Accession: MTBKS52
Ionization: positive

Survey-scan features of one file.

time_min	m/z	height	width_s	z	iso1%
13.13	457.238	3.3e1	6	-	-
13.13	141.000	2.9e1	4	-	-
13.13	113.971	2.6e1	11	-	-
13.14	141.970	5.9e1	6	-	-
13.14	139.994	5.9e1	31	-	-
13.14	526.439	3.2e1	20	-	-
13.14	555.299	1.1e1	5	-	-
13.15	245.882	1.2e1	13	-	-
13.15	144.974	1.1e1	4	-	-
13.16	156.998	1.2e1	6	-	-
13.16	488.191	1.1e1	5	-	-
13.16	117.974	1.0e1	3	-	-
13.17	182.969	3.4e1	9	-	-
13.17	243.892	2.6e1	5	-	-
13.17	895.505	1.3e1	6	-	-
13.18	335.265	3.9e1	8	-	-
13.18	869.495	1.9e1	5	-	-
13.19	100.015	1.8e1	8	-	-
13.19	304.988	1.7e1	2	-	-
13.20	538.193	1.5e1	3	-	-
13.21	511.230	1.7e1	3	-	-
13.22	435.265	5.3e1	15	-	-
13.22	141.965	4.6e1	5	-	-
13.22	540.197	3.1e1	3	-	-
13.22	509.292	2.5e1	3	-	-
13.22	101.075	1.6e1	12	-	-
13.23	491.284	5.2e1	9	-	-
13.23	113.969	2.4e1	7	-	-
13.24	158.986	1.1e1	4	-	-
13.25	186.983	2.3e1	4	-	-
13.25	418.252	2.1e1	5	-	-
13.25	991.596	1.1e1	3	-	-
13.25	1022.439	1.0e1	6	-	-
13.26	537.191	4.3e1	6	-	-
13.26	300.991	2.0e1	5	-	-
13.26	543.191	1.6e1	6	-	-
13.26	142.997	1.2e1	4	-	-
13.27	115.970	1.9e1	9	-	-
13.27	158.968	1.7e1	5	-	-
13.27	113.966	1.7e1	3	-	-
13.27	223.992	1.5e1	4	-	-
13.27	467.289	1.3e1	4	-	-
13.27	575.407	1.2e1	4	-	-
13.28	473.281	3.5e1	13	-	-
13.28	506.274	3.0e1	5	-	-
13.28	510.266	2.3e1	6	-	-
13.29	102.133	1.1e1	3	-	-
13.30	1021.466	2.5e1	10	-	-
13.30	263.252	2.4e1	6	-	-
13.30	488.374	1.0e1	4	-	-
13.31	139.994	5.4e1	5	-	-
13.31	290.615	4.8e1	15	-	-
13.31	113.021	2.2e1	7	-	-
13.31	165.990	2.0e1	8	-	-
13.31	1023.468	1.5e1	7	-	-
13.32	966.554	4.7e1	15	-	-
13.32	141.961	3.0e1	5	-	-
13.32	509.297	2.9e1	11	-	-
13.32	241.898	1.8e1	4	-	-
13.32	485.285	1.3e1	4	-	-
13.32	591.101	1.0e1	7	-	-
13.33	537.202	4.1e1	15	-	-
13.34	506.267	3.2e1	10	-	-
13.34	335.267	3.2e1	4	-	-
13.34	223.995	2.3e1	5	-	-
13.34	145.962	1.8e1	15	-	-
13.34	686.137	1.0e1	4	-	-
13.35	511.234	3.2e1	11	-	-
13.35	141.966	3.2e1	5	-	-
13.35	487.370	2.7e1	4	-	-
13.35	271.606	1.2e1	4	-	-
13.36	270.602	2.1e1	9	-	-
13.36	580.217	1.9e1	6	-	-
13.36	100.017	1.8e1	9	-	-
13.36	339.284	1.3e1	3	-	-
13.37	511.754	1.4e1	5	-	-
13.38	448.263	5.2e1	10	-	-
13.39	417.250	5.0e1	3	-	-
13.39	304.977	2.6e1	4	-	-
13.39	137.973	1.2e1	4	-	-
13.39	101.509	1.1e1	4	-	-
13.39	300.987	2.1e1	7	-	-
13.39	639.133	2.0e1	5	-	-
13.40	540.204	3.7e1	11	-	-
13.41	291.120	1.7e1	5	-	-
13.42	711.216	2.4e1	4	-	-
13.42	1022.480	1.2e1	4	-	-
13.43	484.285	3.1e1	9	-	-
13.43	491.278	3.1e1	2	-	-
13.43	918.516	1.9e1	4	-	-
13.43	641.140	1.5e1	5	-	-
13.44	578.204	3.7e1	9	-	-
13.44	111.118	1.3e1	4	-	-
13.44	117.963	1.1e1	5	-	-
13.45	140.997	3.7e1	4	-	-
13.45	473.271	3.0e1	7	-	-
13.45	245.882	9.1e0	4	-	-
13.46	184.995	4.6e1	9	-	-
13.46	141.962	3.3e1	6	-	-
13.46	304.985	2.9e1	15	-	-
